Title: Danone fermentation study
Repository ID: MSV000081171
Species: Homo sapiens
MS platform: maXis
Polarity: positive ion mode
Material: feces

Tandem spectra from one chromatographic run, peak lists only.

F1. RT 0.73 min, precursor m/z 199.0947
86.0976 5
109.0634 11
111.0802 10
124.9994 5
125.0572 5
127.0057 5
152.0732 7
153.0909 8
156.9341 5
159.0402 8
161.0158 7
166.1380 5
170.9826 6
173.1105 5
176.0155 9
181.0854 22
182.0719 5
199.0925 100

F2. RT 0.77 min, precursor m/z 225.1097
105.0350 9
127.1111 10
143.9596 5
157.0150 8
159.9677 8
163.1200 7
171.0312 9
179.9778 7
179.9979 5
182.9871 7
197.1088 10
206.0832 6
207.1077 9
208.9883 7
209.0801 13
220.9825 7
225.1077 100

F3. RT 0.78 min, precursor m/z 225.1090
83.0499 9
89.0543 7
127.0706 8
127.9728 7
156.9748 7
159.9745 8
161.0764 7
162.0060 5
162.1129 7
163.1252 7
167.0471 7
181.1298 7
184.9705 15
197.0524 6
201.0015 8
204.0612 5
206.0775 10
206.1544 11
207.1524 9
225.1083 100

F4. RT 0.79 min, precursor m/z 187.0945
81.0680 14
118.9461 10
123.0716 7
126.0686 8
127.0770 9
130.0451 9
140.8997 7
141.0927 31
142.0959 8
146.9932 8
147.0871 8
148.0556 10
153.0534 10
154.9444 10
155.0084 10
166.0573 8
168.0660 9
169.0243 10
169.0853 35
179.9767 10
181.9479 12
187.0949 100

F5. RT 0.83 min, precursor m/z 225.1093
105.0336 7
113.1295 7
118.0307 8
131.9703 6
134.0581 7
139.0081 7
141.9536 9
167.0273 12
172.9487 14
181.0830 7
182.9497 6
202.8988 9
203.0003 12
203.0223 5
204.0272 8
206.0751 11
212.9885 6
215.0913 7
216.1338 5
222.0535 9
225.1104 100

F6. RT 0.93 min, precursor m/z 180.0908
107.0258 8
125.0836 6
127.0520 8
129.0300 10
131.0034 6
133.0283 6
135.0584 7
139.0563 8
143.0994 5
144.0624 9
147.0399 5
153.0306 8
162.0791 5
171.0454 8
171.0855 58
171.9096 6
173.0905 6
180.0931 100

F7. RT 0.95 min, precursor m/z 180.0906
79.0608 5
125.0966 6
143.1067 4
144.0633 6
151.0700 8
160.0600 4
162.0832 6
171.0856 100
173.0499 8
180.0900 57

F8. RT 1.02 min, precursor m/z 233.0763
83.0800 6
96.0787 6
105.0338 20
106.0385 9
149.0601 4
153.0161 6
155.0848 4
161.0514 5
168.9960 4
171.1005 6
179.0086 4
197.0124 4
233.0770 100

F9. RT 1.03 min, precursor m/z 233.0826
105.0332 15
143.1019 3
165.9958 4
168.1077 3
175.1198 4
208.8681 4
209.0669 10
215.0206 3
233.0789 100

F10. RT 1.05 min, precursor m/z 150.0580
77.0378 41
92.0160 20
93.0712 15
105.0332 100
105.1417 15
116.0136 22
128.0223 11
131.9878 13
132.0042 28
139.9867 18

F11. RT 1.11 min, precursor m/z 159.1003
88.0941 7
95.0816 8
97.0630 25
97.9661 5
99.0814 20
106.9920 6
113.9603 8
114.9714 5
115.0040 6
117.9579 6
119.0482 5
123.0749 4
125.0035 9
139.0533 4
141.0896 100
159.0998 22

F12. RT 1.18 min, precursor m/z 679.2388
165.0565 6
181.0857 7
189.0007 8
195.0660 6
313.0358 5
337.1052 88
338.1056 17
345.0917 5
365.0997 5
365.1331 100
366.0991 7
366.1395 37
369.2764 7
391.0882 6
407.4733 9
417.0795 5
428.0802 7
440.9513 6
460.9469 6
525.4471 8
541.0284 5
646.6049 7

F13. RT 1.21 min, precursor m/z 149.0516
98.9991 12
105.0328 100
105.0696 9
126.0429 17
131.0453 10
132.0041 25
141.0928 14
145.0156 19

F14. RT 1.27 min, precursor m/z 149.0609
88.0102 2
104.8506 2
105.0317 16
116.9611 2
129.0217 2
135.1014 2
149.0590 100

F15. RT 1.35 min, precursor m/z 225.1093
93.0703 4
99.9841 6
105.0342 6
116.9680 7
117.9813 7
121.0625 4
123.1109 4
143.9644 4
154.9439 5
159.9716 4
160.9935 13
161.1306 4
172.1596 11
180.1211 5
202.9951 5
212.9601 4
221.0294 5
225.1119 100

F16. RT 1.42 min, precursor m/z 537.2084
223.0942 11
225.1068 13
302.0687 5
337.1064 100
338.1084 35
365.1306 6
381.0777 4
396.0374 6
399.1245 4
521.4268 5

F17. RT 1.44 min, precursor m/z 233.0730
105.0330 34
107.0828 56
115.0081 37
139.1119 32
142.9760 29
151.0717 37
179.0242 40
187.0785 37
197.0127 51
209.0666 94
209.9502 32
211.9455 34
215.0228 100
219.0926 32
221.0740 37
228.9050 35

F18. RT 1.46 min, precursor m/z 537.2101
223.0907 11
337.1063 100
338.1061 15

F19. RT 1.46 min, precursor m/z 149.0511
81.0718 10
105.0343 100
106.0377 12
116.0046 10
116.9879 12
120.0800 8
122.0150 11
130.0072 12
134.9535 6
135.0434 10
135.1090 7
138.0524 10
143.0367 11

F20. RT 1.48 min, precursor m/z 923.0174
166.0284 7
185.9461 6
245.9342 12
247.9310 23
248.9123 8
250.9115 9
256.9651 7
259.9475 6
299.9327 7
321.9280 18
433.9416 10
453.9522 9
523.9541 6
543.9645 7
545.9540 9
565.9656 24
657.9600 6
677.9824 62
678.9860 17
789.9847 43
790.9797 8
923.0161 100

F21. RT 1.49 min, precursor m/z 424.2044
123.0423 39
124.0498 6
139.0377 69
140.0442 8
147.0427 24
151.0359 7
154.0540 6
165.0543 20
179.0704 7
181.0439 5
182.9974 4
207.0628 5
223.0935 100
224.0924 5
225.1027 13
226.1139 5
231.0687 5
277.0619 4
291.0201 5
291.0854 85
292.0861 30
368.1819 4

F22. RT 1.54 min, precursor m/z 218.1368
77.0371 5
88.9523 5
95.0766 5
105.0355 27
127.0802 7
137.0921 9
139.0739 5
141.0890 8
151.0571 6
156.1169 5
157.0598 7
165.0922 10
167.1066 6
171.0890 6
178.9900 5
180.9678 5
183.1010 100
184.1124 7
195.0557 16
197.0151 10
204.0534 9
207.0626 6

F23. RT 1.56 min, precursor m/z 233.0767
105.0351 9
107.0828 4
155.0669 7
163.0745 4
194.0406 7
197.0113 4
207.0535 5
209.0009 6
209.0690 13
213.0421 5
215.0258 7
216.0274 5
218.0416 7
218.0736 13
233.0789 100

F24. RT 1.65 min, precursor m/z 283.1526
82.0165 7
105.0364 10
110.0768 6
153.1263 6
172.0409 7
193.0580 7
208.1462 8
215.0191 6
223.0939 7
225.0947 9
241.0753 7
247.1273 5
259.0443 5
260.0369 11
265.0841 7
265.1437 9
266.1479 6
268.9680 9
271.0674 6
274.0781 5
281.1389 8
283.1509 100

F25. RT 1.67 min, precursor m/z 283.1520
95.0495 7
105.0331 9
128.1136 7
151.0869 6
163.1088 6
169.0746 7
175.1095 6
178.9437 7
186.0844 6
197.0220 9
211.1365 6
211.9424 11
215.0205 7
220.9369 6
223.0938 7
224.1017 10
227.0462 7
237.0034 6
257.0676 7
264.9693 7
265.1448 18
283.1561 100

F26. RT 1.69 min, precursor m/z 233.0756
105.0340 10
123.0329 4
125.0588 5
133.0427 4
136.9289 6
159.0646 6
167.0735 8
178.9816 6
191.0286 8
191.0657 4
197.0168 10
197.1125 5
215.0202 10
216.1101 5
221.0719 4
226.0723 4
230.8283 4
233.0769 100

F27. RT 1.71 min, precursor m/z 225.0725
81.0666 5
82.0292 8
84.9581 5
105.0334 6
107.0849 5
121.0888 7
122.0210 8
140.1152 10
143.9568 5
161.9711 8
170.9398 6
173.0010 8
179.0118 6
181.0206 6
185.0139 8
189.0915 12
189.1279 6
198.1383 6
207.0642 6
207.1301 5
207.9754 8
225.0739 100

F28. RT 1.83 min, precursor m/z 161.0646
115.9790 5
117.9804 6
123.0118 8
126.0416 5
127.0785 4
132.0946 8
136.9504 4
139.0504 19
148.0565 5
156.0931 4
161.0648 100

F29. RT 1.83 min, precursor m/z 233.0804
98.9779 4
105.0325 4
105.0454 5
122.0948 5
147.0336 5
160.9905 3
165.0690 6
169.0802 4
181.0496 4
186.1499 4
189.0715 8
196.1400 5
203.0259 4
209.0660 6
209.1708 5
211.0532 7
213.0500 3
215.0188 14
215.0552 4
217.1086 8
218.0659 4
233.0784 100

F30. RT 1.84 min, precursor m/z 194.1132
89.0610 97
118.0482 69
135.0797 64
136.9888 44
138.0654 51
148.0120 51
158.0412 100
161.0492 51
182.9553 100

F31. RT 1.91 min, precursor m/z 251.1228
106.0388 7
110.0986 6
118.9623 7
125.0968 6
156.9809 5
161.0108 5
161.9724 8
167.0424 7
189.0380 5
195.0490 10
195.0677 10
203.0604 6
206.1309 8
207.1290 6
208.1412 6
233.1129 13
251.1243 100

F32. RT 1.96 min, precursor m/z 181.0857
85.0267 7
95.9720 11
99.0393 13
105.0325 20
107.0536 8
109.0670 12
111.0758 8
115.0211 10
130.9496 11
131.9722 6
135.0776 34
149.0584 12
150.0626 8
159.0778 9
159.9458 6
159.9722 8
162.9705 8
170.9367 6
178.9865 6
181.0822 100

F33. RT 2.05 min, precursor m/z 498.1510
87.0410 5
115.0376 7
127.0385 4
133.0468 9
153.0535 16
154.0618 9
170.0517 4
182.0558 4
185.0805 100
186.0822 5
197.0824 8
209.0809 30
227.0915 17
251.1268 11
281.1010 13
299.1100 10
317.1292 8
403.0952 7
453.1469 5
471.1140 5
498.1498 52

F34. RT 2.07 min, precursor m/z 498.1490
115.0379 7
133.0478 14
153.0537 6
154.0652 15
167.0689 7
169.0475 5
183.0648 5
185.0805 100
186.0845 7
194.0581 11
197.0710 5
209.0816 27
227.0555 4
227.0890 16
251.1237 14
268.0679 4
281.1025 5
299.1107 4
317.1223 13
347.1315 6
403.0916 5
498.1497 19

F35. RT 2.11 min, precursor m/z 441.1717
190.0380 9
194.0552 8
225.1109 11
233.0781 16
239.0679 10
251.1330 10
268.0967 11
281.1479 11
285.1094 9
289.1039 8
291.0912 13
304.3182 8
329.9943 8
334.1034 9
337.1051 8
348.1177 8
378.1187 9
395.8658 8
420.1275 8
429.1388 8
436.2103 9
441.1728 100

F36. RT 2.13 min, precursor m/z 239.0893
89.0603 5
95.0384 5
97.0665 6
105.0301 8
132.0678 4
139.0754 5
143.0839 5
145.1022 6
160.9872 5
162.0936 7
163.0758 16
164.9847 6
174.0083 7
179.0527 7
197.0741 7
203.9939 6
211.9255 6
221.1104 4
232.8459 7
237.1151 5
239.0900 100

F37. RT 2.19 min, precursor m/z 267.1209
96.0859 8
107.0879 10
129.0576 8
161.0606 8
161.0933 12
174.0171 7
181.0869 9
183.0317 9
191.1513 10
193.0363 9
197.0327 8
202.0008 9
217.0737 13
240.0570 8
243.0649 13
249.1470 17
249.1903 9
250.1536 13
255.0700 8
261.0695 17
265.1059 13
267.1214 100

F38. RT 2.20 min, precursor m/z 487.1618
209.0513 5
209.0790 46
299.1451 6
301.0724 100
302.0786 11
303.0738 5

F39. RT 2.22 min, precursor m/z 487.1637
139.0739 6
174.1210 7
208.9731 8
209.0798 87
210.0812 12
227.1094 7
241.0182 8
242.0560 8
257.0408 7
261.0679 9
281.1372 14
301.0716 100
302.0771 16
303.0716 12
304.0880 12
326.0882 8
348.1121 8
372.0130 9
386.1229 9
396.1139 7
398.7325 7
407.2699 7

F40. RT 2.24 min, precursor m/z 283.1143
83.0899 2
97.0645 3
131.9799 3
135.0432 2
138.0383 3
139.1847 2
141.0945 2
177.1383 3
193.1335 2
207.1256 2
212.1023 3
247.1404 4
249.1056 3
251.1014 2
258.9095 2
265.1404 14
267.1224 2
267.1761 2
273.1211 2
281.0873 2
281.1378 5
283.1155 100

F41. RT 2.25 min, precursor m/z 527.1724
125.0189 3
149.0618 3
182.0802 3
211.0921 3
227.0931 3
235.0196 3
265.1391 3
267.0961 6
281.1397 3
283.1085 7
283.1464 5
284.1167 6
285.0835 3
329.0804 10
337.1044 9
338.1160 5
365.1240 3
441.9261 3
465.1628 5
466.2137 3
467.1511 6
527.1729 100

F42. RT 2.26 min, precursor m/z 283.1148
131.0877 4
141.0215 3
150.1140 3
166.0828 3
178.9997 3
195.1025 3
197.0496 3
219.1490 3
223.1341 3
225.1160 6
243.0554 3
245.1570 3
249.0890 3
256.9213 4
265.1425 11
266.1470 4
267.1679 3
269.0194 4
271.1142 5
279.2822 4
281.1353 11
283.1147 100

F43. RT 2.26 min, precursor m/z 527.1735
159.0901 10
215.1264 16
227.0206 9
227.0986 11
243.0969 11
258.0966 9
261.0771 11
265.1386 10
267.1598 14
283.1544 13
283.1855 11
284.1631 34
298.1284 10
312.1506 10
337.1021 36
342.1428 10
342.9201 14
371.1415 10
385.1397 10
396.1874 10
439.1183 17
527.1760 100

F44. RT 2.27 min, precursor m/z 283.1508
95.0732 1
108.0479 1
111.1146 2
118.9871 1
127.0304 1
131.0521 1
143.0694 1
172.0574 1
181.0859 2
188.0619 1
197.0767 1
207.0627 1
210.1172 1
219.1361 1
247.1312 2
249.1655 1
256.0759 2
259.0196 1
265.1445 11
267.1575 1
281.1418 1
283.1512 100

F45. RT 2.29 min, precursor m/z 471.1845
96.0700 4
105.0308 4
116.0693 4
149.0584 8
169.0739 4
181.0092 4
183.0585 4
185.9928 4
186.0430 4
197.1007 4
201.0336 4
203.0529 4
234.0822 9
259.0878 5
261.1119 5
267.1284 4
283.1516 11
288.0468 4
441.1782 7
445.4133 4
469.1821 7
471.1841 100

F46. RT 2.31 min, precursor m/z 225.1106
99.0443 18
105.0547 9
116.9987 11
119.0835 8
121.0630 9
122.1035 14
123.0808 12
128.0766 10
139.0739 13
140.0413 8
161.9739 10
172.9554 8
175.0269 8
185.1051 10
193.0417 8
194.0392 10
194.0913 9
200.0183 12
207.1337 10
213.0764 11
223.1275 12
225.1129 100

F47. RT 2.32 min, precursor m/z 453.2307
145.0431 5
166.0757 5
184.0988 5
196.0841 5
200.1006 5
209.0326 7
213.0380 5
233.0829 8
267.0556 5
271.0621 5
283.1554 5
285.0556 6
298.0792 5
313.0746 5
315.0678 7
379.0867 7
381.0960 5
412.0603 5
420.8636 7
432.1345 7
435.2157 29
453.2315 100

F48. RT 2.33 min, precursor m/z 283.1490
85.0608 1
99.0473 1
133.0344 2
135.0811 1
141.0848 1
168.1120 1
173.0071 2
177.0874 2
185.1000 1
188.0795 2
204.0471 1
205.0905 2
212.0689 1
247.1306 2
249.1038 1
255.0544 1
259.1270 1
265.1408 16
269.0724 1
281.0917 3
281.1350 6
283.1512 100

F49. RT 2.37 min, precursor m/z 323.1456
113.9186 4
119.0870 6
127.0779 3
141.0924 4
165.0876 3
181.0477 3
208.0483 3
230.1085 3
240.0380 3
242.1078 5
249.2022 3
253.2390 4
258.1762 3
277.1006 3
290.2176 3
291.0759 3
299.0853 4
305.1462 3
307.1597 5
321.1291 10
321.1734 6
323.1464 100

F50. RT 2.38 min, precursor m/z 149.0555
95.0123 9
105.0337 100
106.0317 7
120.0560 8
130.0105 12
135.1056 8

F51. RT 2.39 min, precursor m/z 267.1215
93.0660 7
109.0673 8
123.0726 9
125.0594 11
140.1083 7
150.1031 8
156.0258 8
168.0504 9
172.0173 7
191.1051 7
195.1311 8
197.0130 10
204.0739 8
207.1044 7
209.0424 6
219.0994 7
222.1161 9
235.0894 11
249.1108 12
250.1499 7
265.1474 17
267.1251 100

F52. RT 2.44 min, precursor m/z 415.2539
88.9352 5
89.0588 52
95.0633 6
101.8876 9
133.0837 59
134.0911 15
177.1121 51
184.0898 6
202.0987 14
221.1395 7
230.1060 6
241.0820 5
264.1138 7
265.1620 8
285.1118 8
319.1185 6
327.2029 14
371.0477 6
371.2220 8
388.0701 6
413.1822 9
415.2503 100

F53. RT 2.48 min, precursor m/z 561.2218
213.0433 16
231.0532 29
249.0650 46
337.1068 10
387.1328 100
388.1375 21
405.1421 8

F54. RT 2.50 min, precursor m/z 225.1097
93.0192 8
97.0641 7
98.0601 7
99.0451 17
101.0581 12
107.0844 8
121.0256 10
121.0634 10
123.0818 10
128.0916 7
131.0023 9
133.1029 9
149.1010 11
164.0720 9
165.0541 9
167.1048 7
189.1312 8
191.1477 8
203.0371 8
207.1315 9
216.1128 11
225.1116 100

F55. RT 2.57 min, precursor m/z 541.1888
184.0842 4
185.0432 5
219.0343 4
235.0911 5
249.0575 4
257.1378 6
279.1248 4
293.1045 4
323.1521 4
325.1569 4
329.0818 19
337.1049 56
338.1132 17
392.1398 4
479.1983 6
481.1645 4
498.4939 4
523.2736 4
524.2825 4
538.2175 4
539.2693 5
541.1906 100

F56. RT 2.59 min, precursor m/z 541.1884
149.0606 8
181.0387 11
184.0376 8
185.0419 7
214.0357 6
218.0662 8
227.1222 6
267.1789 7
285.1100 9
297.1177 7
299.1388 12
300.1426 7
337.1035 22
338.1071 13
339.1144 7
397.1461 12
438.1780 7
485.1858 7
523.2625 9
538.1357 6
539.2523 13
541.1887 100

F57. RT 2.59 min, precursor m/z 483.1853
101.0591 7
127.0415 9
132.0570 9
190.0709 7
196.1203 7
205.0909 7
206.0870 9
207.1012 13
232.1006 9
235.0963 8
265.1433 7
279.1298 13
285.1097 14
289.0674 7
301.1228 7
303.1246 13
321.1273 11
367.1490 9
389.6508 7
401.1507 9
402.9931 7
481.2606 100

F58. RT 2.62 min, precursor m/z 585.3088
123.0418 8
209.0461 10
225.0929 8
241.0849 9
267.1498 9
268.9617 9
269.1364 13
271.1084 8
281.1320 12
281.1526 8
288.0975 9
325.1602 9
337.0987 13
338.1079 16
339.1733 12
365.1290 11
399.1552 10
464.1428 8
567.3018 30
583.1882 11
583.2226 11
585.3074 100

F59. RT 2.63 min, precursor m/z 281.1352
99.0432 3
125.0959 9
139.0375 10
163.0809 3
165.0923 9
169.0976 4
180.0766 5
182.0632 4
185.2072 4
189.0914 3
192.0912 3
194.8649 5
195.1036 4
205.0763 3
219.1679 4
220.1102 3
231.0518 3
232.0824 5
249.1070 4
271.1124 4
279.1587 5
281.1342 100

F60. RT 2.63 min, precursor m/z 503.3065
87.0483 6
89.0596 55
131.0691 4
133.0867 100
134.0962 4
162.0604 6
177.1123 37
178.1087 4
221.1385 17
261.1104 10
267.1620 10
283.1761 7
416.2612 4
440.6522 4
442.1171 4
459.2885 8
503.3016 59

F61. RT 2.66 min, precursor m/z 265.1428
85.0638 9
121.0977 9
128.0560 6
131.0881 6
138.0551 4
154.0273 5
167.0907 5
169.1222 4
174.0485 4
179.1056 9
194.0570 4
199.0749 4
205.0197 5
206.1245 4
207.1133 5
208.0828 5
213.1238 4
221.0801 9
247.1395 9
249.1457 7
254.0590 5
265.1395 100

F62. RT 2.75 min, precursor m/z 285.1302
99.0202 5
99.0460 5
107.0736 4
109.0995 7
135.1188 4
140.1433 4
143.1063 4
167.1061 4
170.0320 4
170.9938 4
199.0961 4
200.0406 4
207.1052 4
209.1198 4
215.0532 4
221.1078 4
225.0667 4
249.1455 7
256.2648 4
266.0489 4
283.1504 19
285.1295 100

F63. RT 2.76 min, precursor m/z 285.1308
83.0488 6
121.0587 8
125.0598 9
127.0630 7
129.0548 8
135.1110 7
141.0941 9
149.1336 6
156.0702 8
175.1135 7
207.1404 10
211.0998 9
223.1416 8
262.1058 7
265.1091 9
266.2669 9
267.1213 7
267.1527 10
283.1392 8
283.1601 7
283.1997 11
285.1321 100
